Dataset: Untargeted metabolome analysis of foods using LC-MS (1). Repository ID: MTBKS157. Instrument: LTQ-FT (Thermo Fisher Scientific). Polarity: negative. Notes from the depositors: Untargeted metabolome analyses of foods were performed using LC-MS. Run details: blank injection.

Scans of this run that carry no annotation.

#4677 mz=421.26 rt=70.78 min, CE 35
M/Z,RelativeIntensity
321.06,35
325.31,85
339.29,34
357.25,68
375.25,89
377.35,66
385.23,60
401.18,34
403.25,100
404.23,50

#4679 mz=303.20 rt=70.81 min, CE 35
M/Z,RelativeIntensity
285.25,100
287.18,3

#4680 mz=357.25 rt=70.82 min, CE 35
M/Z,RelativeIntensity
255.38,4
269.07,3
271.31,4
285.43,9
311.07,8
313.30,7
323.39,5
339.25,100
340.47,5
341.34,15

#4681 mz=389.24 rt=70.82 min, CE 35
M/Z,RelativeIntensity
273.85,14
274.74,11
275.34,16
291.04,10
343.08,42
345.24,18
353.25,30
371.35,100
372.24,10
373.46,10

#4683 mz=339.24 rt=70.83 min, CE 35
M/Z,RelativeIntensity
183.08,34
184.03,3
197.79,2
252.80,3
295.24,9
303.27,3
321.26,100
322.17,4
323.35,11
339.42,8

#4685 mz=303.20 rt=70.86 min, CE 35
M/Z,RelativeIntensity
285.26,100
287.16,4

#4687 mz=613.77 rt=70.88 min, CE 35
M/Z,RelativeIntensity
235.46,32
517.24,32
524.21,40
538.95,32
545.81,45
566.87,32
567.82,87
594.89,35
595.77,100
613.42,41

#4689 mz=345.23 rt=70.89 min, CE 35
M/Z,RelativeIntensity
207.56,3
249.61,2
255.39,4
283.34,4
287.39,3
299.17,6
301.24,4
309.21,13
311.23,7
327.25,100

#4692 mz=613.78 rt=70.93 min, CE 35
M/Z,RelativeIntensity
243.12,37
518.40,34
540.53,46
553.60,32
557.46,37
567.19,100
567.80,46
577.18,51
579.48,30
596.44,41

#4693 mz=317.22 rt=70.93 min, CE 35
M/Z,RelativeIntensity
281.55,2
299.33,100
301.22,4

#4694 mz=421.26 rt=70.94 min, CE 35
M/Z,RelativeIntensity
325.35,52
335.67,44
361.25,35
375.18,89
377.38,100
385.14,55
393.19,41
402.64,38
403.41,62
404.28,26

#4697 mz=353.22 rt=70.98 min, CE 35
M/Z,RelativeIntensity
147.09,3
209.04,3
223.22,3
241.16,6
259.22,7
307.10,4
309.24,6
317.35,7
335.34,100
337.15,23

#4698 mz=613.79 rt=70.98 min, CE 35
M/Z,RelativeIntensity
401.20,16
475.43,15
531.79,16
545.27,53
553.38,17
567.87,14
569.56,41
578.31,14
594.97,100
595.79,24

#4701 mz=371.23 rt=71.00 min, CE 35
M/Z,RelativeIntensity
271.04,5
273.22,4
291.16,4
323.29,4
327.10,12
329.07,12
337.36,8
341.50,6
355.21,100
357.37,9

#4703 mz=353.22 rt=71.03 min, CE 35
M/Z,RelativeIntensity
182.95,2
255.30,3
257.12,4
259.25,14
296.99,2
309.17,5
317.22,8
319.36,3
335.23,100
337.39,24

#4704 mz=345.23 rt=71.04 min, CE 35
M/Z,RelativeIntensity
280.98,3
283.30,7
299.29,4
301.17,2
309.29,27
311.40,6
317.23,2
327.35,100

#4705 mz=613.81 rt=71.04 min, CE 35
M/Z,RelativeIntensity
295.34,38
358.51,37
480.92,37
485.40,41
567.12,58
568.16,74
569.33,100
570.86,39
595.13,85
596.40,61

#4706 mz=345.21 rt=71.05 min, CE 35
M/Z,RelativeIntensity
249.28,5
281.02,3
283.28,7
301.16,4
309.30,25
311.28,9
327.26,100

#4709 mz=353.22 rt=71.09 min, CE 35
M/Z,RelativeIntensity
237.14,3
241.06,2
259.37,9
269.12,3
295.50,4
309.28,10
311.06,4
317.19,4
335.31,100
337.24,22

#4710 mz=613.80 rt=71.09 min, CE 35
M/Z,RelativeIntensity
508.89,56
550.48,47
553.06,76
555.26,56
567.03,97
567.95,100
575.23,65
595.21,88
595.98,69
599.58,63

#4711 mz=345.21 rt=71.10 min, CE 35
M/Z,RelativeIntensity
265.35,3
267.37,2
283.19,5
301.15,5
309.31,26
311.25,9
316.92,2
327.26,100
327.93,5

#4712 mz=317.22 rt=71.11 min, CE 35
M/Z,RelativeIntensity
271.02,3
299.25,100
301.10,4

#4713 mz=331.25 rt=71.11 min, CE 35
M/Z,RelativeIntensity
185.09,13
215.04,10
234.95,5
268.20,6
271.11,3
285.02,6
286.97,5
295.25,3
311.32,8
313.23,100

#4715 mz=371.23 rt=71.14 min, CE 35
M/Z,RelativeIntensity
301.25,5
311.68,2
325.23,5
327.22,8
335.22,9
353.36,100
355.35,5

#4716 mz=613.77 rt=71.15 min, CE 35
M/Z,RelativeIntensity
374.07,23
409.44,25
525.03,28
532.90,39
567.24,100
569.19,41
577.96,92
593.16,28
595.16,68
596.12,64

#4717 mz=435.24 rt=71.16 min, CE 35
M/Z,RelativeIntensity
209.04,27
321.39,25
363.77,14
367.28,16
389.04,79
391.85,52
399.60,74
417.22,100
419.50,24
421.17,28

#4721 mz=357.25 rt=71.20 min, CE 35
M/Z,RelativeIntensity
229.28,3
263.33,6
295.41,4
311.19,11
313.23,5
321.44,5
323.36,6
339.34,100
340.64,4
341.34,25

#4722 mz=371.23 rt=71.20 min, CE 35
M/Z,RelativeIntensity
299.27,4
309.27,5
313.20,3
325.16,8
327.21,7
335.24,3
337.41,6
353.21,100
356.99,4
371.25,4

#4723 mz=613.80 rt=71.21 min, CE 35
M/Z,RelativeIntensity
359.94,32
407.49,39
500.41,27
523.12,46
550.19,28
567.21,73
568.12,70
578.29,36
595.04,32
604.90,100

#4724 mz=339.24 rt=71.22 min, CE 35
M/Z,RelativeIntensity
182.97,25
183.89,7
293.19,3
294.83,8
321.33,100
322.12,4
323.37,13

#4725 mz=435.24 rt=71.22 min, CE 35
M/Z,RelativeIntensity
239.13,11
304.90,13
309.47,27
343.31,20
353.42,22
385.02,25
389.89,29
399.02,16
416.91,100
417.69,25

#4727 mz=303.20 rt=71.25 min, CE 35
M/Z,RelativeIntensity
285.27,100
287.31,3

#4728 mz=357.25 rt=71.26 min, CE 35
M/Z,RelativeIntensity
213.15,2
228.96,2
243.24,3
263.40,2
310.89,5
313.12,4
323.28,8
339.38,100
340.76,5
341.46,10

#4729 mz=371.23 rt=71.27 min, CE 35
M/Z,RelativeIntensity
233.22,3
283.27,2
299.30,2
313.25,2
325.13,7
327.19,5
335.62,3
339.45,3
353.30,100
355.36,4

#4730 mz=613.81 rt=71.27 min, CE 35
M/Z,RelativeIntensity
401.92,33
487.62,27
518.38,64
545.16,33
567.15,76
569.64,72
581.06,42
586.91,28
595.30,73
604.50,100

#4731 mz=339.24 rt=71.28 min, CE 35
M/Z,RelativeIntensity
183.00,24
184.01,7
196.94,7
293.78,5
295.21,13
303.23,4
321.26,100
322.21,5
323.34,13
339.12,7

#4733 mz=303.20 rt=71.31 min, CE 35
M/Z,RelativeIntensity
285.21,100

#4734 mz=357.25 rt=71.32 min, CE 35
M/Z,RelativeIntensity
271.19,5
285.34,4
297.54,3
299.24,4
311.20,11
313.30,9
323.42,4
339.26,100
340.04,4
341.29,10

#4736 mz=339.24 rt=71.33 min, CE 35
M/Z,RelativeIntensity
182.99,29
184.06,8
197.04,5
241.18,3
275.35,4
294.98,14
296.21,3
303.25,4
321.22,100
323.22,12

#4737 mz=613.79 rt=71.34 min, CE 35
M/Z,RelativeIntensity
439.22,49
507.19,45
529.07,39
540.38,48
545.93,40
567.05,71
568.23,94
585.22,73
595.12,100
596.31,62

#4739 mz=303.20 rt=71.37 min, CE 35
M/Z,RelativeIntensity
285.21,100
287.32,2

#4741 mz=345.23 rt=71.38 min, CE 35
M/Z,RelativeIntensity
249.23,5
267.10,3
281.15,3
283.02,5
285.44,3
301.16,5
309.34,11
311.19,3
317.22,2
327.16,100

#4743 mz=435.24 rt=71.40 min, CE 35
M/Z,RelativeIntensity
191.11,9
241.07,12
311.19,9
325.14,16
353.42,14
363.44,16
389.01,100
391.30,24
399.31,13
417.36,57

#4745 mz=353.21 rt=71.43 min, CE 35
M/Z,RelativeIntensity
173.06,3
241.06,3
259.33,7
309.22,6
317.12,6
324.92,4
335.27,100
337.25,20

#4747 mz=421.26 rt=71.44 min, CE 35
M/Z,RelativeIntensity
207.31,27
287.57,25
325.83,32
357.42,100
375.21,95
377.08,43
385.20,31
386.28,23
401.49,23
403.13,54

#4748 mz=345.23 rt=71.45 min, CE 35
M/Z,RelativeIntensity
228.03,3
267.17,3
283.40,4
299.08,4
300.92,7
303.18,3
309.30,22
311.33,6
327.20,100
328.35,4

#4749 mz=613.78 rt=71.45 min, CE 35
M/Z,RelativeIntensity
224.99,15
240.94,12
338.50,23
375.14,14
422.27,15
455.25,12
535.79,20
550.17,16
569.78,16
595.64,100

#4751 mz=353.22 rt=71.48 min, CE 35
M/Z,RelativeIntensity
257.34,4
259.32,9
309.42,5
317.31,2
325.38,4
335.28,100
335.95,5
337.19,18

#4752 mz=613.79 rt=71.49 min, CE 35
M/Z,RelativeIntensity
301.33,22
327.57,34
380.08,20
567.12,27
568.04,45
569.93,34
577.11,39
595.34,100
596.07,62
604.57,23

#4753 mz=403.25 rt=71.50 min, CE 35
M/Z,RelativeIntensity
233.21,19
267.30,14
275.03,29
289.54,18
339.55,23
357.28,80
368.05,14
375.05,27
385.10,100
387.61,14

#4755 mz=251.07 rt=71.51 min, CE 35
M/Z,RelativeIntensity
96.79,10
155.03,13
206.15,11
207.22,38
209.11,64
222.09,11
223.42,17
233.10,100
234.87,11
251.22,38

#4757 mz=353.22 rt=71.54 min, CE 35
M/Z,RelativeIntensity
227.10,2
259.26,8
309.11,7
317.26,3
335.29,100
337.26,10

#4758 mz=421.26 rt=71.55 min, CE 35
M/Z,RelativeIntensity
325.38,74
332.23,28
339.46,47
343.50,36
353.44,30
357.53,100
361.04,39
375.05,51
377.43,20
403.32,75

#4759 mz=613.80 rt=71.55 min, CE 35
M/Z,RelativeIntensity
371.80,31
460.26,25
463.35,29
477.39,46
549.03,28
567.14,25
569.34,100
584.23,40
586.46,35
595.87,35

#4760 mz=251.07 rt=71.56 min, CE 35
M/Z,RelativeIntensity
125.22,20
181.22,36
195.05,20
207.01,86
208.06,24
209.12,100
215.07,23
223.21,37
233.13,28
251.19,100

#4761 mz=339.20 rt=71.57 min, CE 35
M/Z,RelativeIntensity
225.29,8
271.27,9
275.31,29
284.90,9
321.27,100

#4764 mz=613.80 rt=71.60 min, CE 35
M/Z,RelativeIntensity
311.39,79
342.20,77
413.12,69
464.03,73
485.17,64
509.36,60
522.73,95
569.16,100
578.03,64
595.40,85

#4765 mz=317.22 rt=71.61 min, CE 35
M/Z,RelativeIntensity
289.47,2
299.25,100
300.07,2

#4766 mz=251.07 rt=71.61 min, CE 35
M/Z,RelativeIntensity
96.84,56
124.91,26
206.93,48
208.09,37
209.27,59
223.18,27
232.57,23
233.19,53
235.38,55
251.10,100

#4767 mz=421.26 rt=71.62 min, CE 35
M/Z,RelativeIntensity
245.03,33
320.26,50
339.27,75
349.22,37
357.16,79
363.31,55
375.09,100
377.11,48
386.60,38
403.24,51

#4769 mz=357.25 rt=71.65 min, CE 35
M/Z,RelativeIntensity
242.88,2
271.14,2
283.45,3
299.30,7
311.03,5
313.21,6
321.18,3
323.24,10
339.26,100
341.33,17

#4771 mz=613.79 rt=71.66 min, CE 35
M/Z,RelativeIntensity
324.97,100
386.65,43
499.18,46
517.29,45
518.05,39
539.96,69
545.31,59
550.05,72
568.23,76
569.30,54

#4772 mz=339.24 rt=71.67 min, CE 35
M/Z,RelativeIntensity
183.00,20
183.98,3
245.59,3
252.85,3
271.10,3
293.01,3
295.03,6
321.27,100
323.28,14
339.30,5

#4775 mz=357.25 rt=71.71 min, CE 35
M/Z,RelativeIntensity
283.17,4
313.22,3
321.24,4
323.34,14
339.29,100
341.29,13

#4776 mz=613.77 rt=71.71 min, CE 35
M/Z,RelativeIntensity
311.05,100
379.54,40
404.57,36
517.23,91
518.26,91
521.10,36
523.36,48
555.74,35
567.05,95
595.41,92

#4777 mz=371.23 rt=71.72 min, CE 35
M/Z,RelativeIntensity
229.26,4
245.24,2
257.40,5
297.05,3
309.50,5
325.35,7
339.45,4
343.87,3
353.20,100
355.27,4

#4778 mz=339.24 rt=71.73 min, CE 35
M/Z,RelativeIntensity
183.01,22
184.07,5
267.31,3
275.32,4
295.33,9
303.57,4
321.32,100
322.19,3
323.32,13
339.13,4

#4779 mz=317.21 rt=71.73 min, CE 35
M/Z,RelativeIntensity
271.03,6
299.26,100
301.30,4

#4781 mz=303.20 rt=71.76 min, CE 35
M/Z,RelativeIntensity
285.22,100

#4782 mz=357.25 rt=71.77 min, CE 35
M/Z,RelativeIntensity
199.17,3
201.03,6
229.20,3
285.09,3
311.15,4
313.16,4
321.26,3
323.31,7
339.32,100
341.11,17

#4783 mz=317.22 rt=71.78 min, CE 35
M/Z,RelativeIntensity
270.92,4
299.31,100
301.31,4

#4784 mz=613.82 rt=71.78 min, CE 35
M/Z,RelativeIntensity
507.37,41
513.02,45
540.24,28
545.23,71
567.92,60
586.94,29
593.31,68
595.05,100
596.34,48
605.06,80

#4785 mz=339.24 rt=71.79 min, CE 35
M/Z,RelativeIntensity
183.03,23
184.12,5
240.99,3
275.30,3
277.27,3
295.38,9
321.23,100
321.85,5
323.36,16

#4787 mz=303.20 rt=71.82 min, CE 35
M/Z,RelativeIntensity
285.22,100
287.38,3

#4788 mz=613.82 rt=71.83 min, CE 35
M/Z,RelativeIntensity
318.00,13
517.44,17
555.37,17
563.05,27
567.41,100
568.14,28
571.73,20
594.78,28
595.97,35
599.56,13

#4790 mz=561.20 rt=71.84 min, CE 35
M/Z,RelativeIntensity
387.36,36
411.41,25
420.17,39
465.09,23
472.63,23
491.08,21
514.84,100
515.56,51
534.37,29
542.83,55

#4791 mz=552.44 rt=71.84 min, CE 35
M/Z,RelativeIntensity
211.38,13
221.93,36
403.30,21
456.35,100
482.16,21
506.18,43
508.12,18
514.32,16
516.50,32
534.16,35

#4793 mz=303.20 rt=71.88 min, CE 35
M/Z,RelativeIntensity
285.20,100
287.17,2

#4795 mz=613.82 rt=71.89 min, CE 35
M/Z,RelativeIntensity
327.29,14
412.26,15
526.93,15
534.71,21
567.24,81
568.23,100
577.49,37
578.46,22
594.48,28
595.57,39

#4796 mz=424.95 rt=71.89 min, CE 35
M/Z,RelativeIntensity
227.26,21
341.27,41
377.12,24
378.21,22
380.32,27
389.13,48
392.24,27
397.32,47
406.23,51
407.26,100

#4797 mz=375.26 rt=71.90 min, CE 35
M/Z,RelativeIntensity
181.38,6
287.39,12
301.60,7
306.99,9
317.20,12
331.02,6
332.55,8
339.27,11
357.28,100
358.98,6

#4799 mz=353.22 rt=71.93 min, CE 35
M/Z,RelativeIntensity
257.35,2
259.29,9
277.35,5
293.36,2
306.75,2
309.40,6
317.45,3
335.27,100
336.81,8
337.51,10

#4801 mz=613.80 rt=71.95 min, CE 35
M/Z,RelativeIntensity
302.93,28
321.26,22
369.37,21
465.55,21
469.08,51
567.20,30
567.86,73
577.44,100
595.12,51
596.44,39

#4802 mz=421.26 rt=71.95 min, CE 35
M/Z,RelativeIntensity
204.89,12
325.40,17
339.43,23
357.37,20
374.57,10
377.14,13
385.04,10
403.15,100
404.20,8
417.12,11

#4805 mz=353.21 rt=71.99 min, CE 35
M/Z,RelativeIntensity
257.16,3
259.28,8
285.17,2
306.94,5
308.35,3
309.19,5
335.21,100
337.36,9

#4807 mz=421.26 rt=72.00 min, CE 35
M/Z,RelativeIntensity
323.26,40
325.41,25
329.47,54
339.36,53
343.61,77
357.07,61
375.11,99
402.83,98
403.65,100
404.43,31

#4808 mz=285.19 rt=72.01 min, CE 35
M/Z,RelativeIntensity
211.28,3
223.32,20
241.26,81
242.09,4
242.88,6
249.27,17
257.12,5
267.12,100
268.07,14
269.26,27

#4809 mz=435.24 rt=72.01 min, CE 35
M/Z,RelativeIntensity
286.51,18
305.05,45
335.55,21
350.97,19
374.74,19
389.26,74
391.08,100
391.78,30
417.05,75
417.84,42

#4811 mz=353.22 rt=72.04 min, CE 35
M/Z,RelativeIntensity
185.12,4
241.22,6
259.45,5
291.18,3
309.29,13
311.61,3
317.29,4
335.32,100
337.04,5
337.64,7

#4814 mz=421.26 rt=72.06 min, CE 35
M/Z,RelativeIntensity
325.28,68
337.27,15
339.31,27
357.39,100
375.51,53
377.30,39
389.22,21
402.93,60
403.58,43
405.08,28

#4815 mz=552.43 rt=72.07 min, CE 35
M/Z,RelativeIntensity
221.69,85
367.87,23
425.22,39
456.22,100
477.98,27
506.20,98
508.67,25
515.95,50
534.36,31
535.17,36

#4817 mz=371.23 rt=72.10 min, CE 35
M/Z,RelativeIntensity
243.42,3
307.07,3
313.22,4
324.91,3
327.45,6
335.30,14
352.63,16
353.36,100
354.41,3
355.17,3

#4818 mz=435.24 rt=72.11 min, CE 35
M/Z,RelativeIntensity
305.04,26
315.92,12
321.25,13
353.32,27
359.46,18
373.33,17
388.89,54
391.46,19
417.07,100
419.18,20

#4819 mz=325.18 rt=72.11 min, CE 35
M/Z,RelativeIntensity
183.45,6
185.01,17
199.14,6
249.29,7
265.27,10
267.24,9
270.06,6
283.32,22
291.17,9
309.33,100

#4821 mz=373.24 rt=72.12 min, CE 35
M/Z,RelativeIntensity
273.37,3
315.17,4
327.38,4
328.46,4
329.21,4
337.23,15
339.26,3
341.56,3
355.30,100
357.29,3

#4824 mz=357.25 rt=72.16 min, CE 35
M/Z,RelativeIntensity
229.17,2
271.39,2
283.22,2
285.31,3
297.35,3
311.24,3
313.32,11
323.32,8
339.34,100
341.27,16

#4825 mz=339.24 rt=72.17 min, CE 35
M/Z,RelativeIntensity
183.08,24
183.99,6
197.13,8
239.17,3
295.24,12
302.99,4
319.27,4
321.30,100
323.28,20
339.35,3

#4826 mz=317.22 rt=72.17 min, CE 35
M/Z,RelativeIntensity
270.90,2
299.22,100
301.26,3

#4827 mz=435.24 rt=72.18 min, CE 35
M/Z,RelativeIntensity
269.25,28
283.24,18
335.35,21
371.38,38
389.15,100
391.13,39
397.54,22
399.18,19
404.71,24
416.79,49

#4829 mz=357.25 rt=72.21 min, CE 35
M/Z,RelativeIntensity
199.04,2
229.17,5
297.32,4
311.09,3
313.31,12
323.22,6
339.29,100
341.28,13
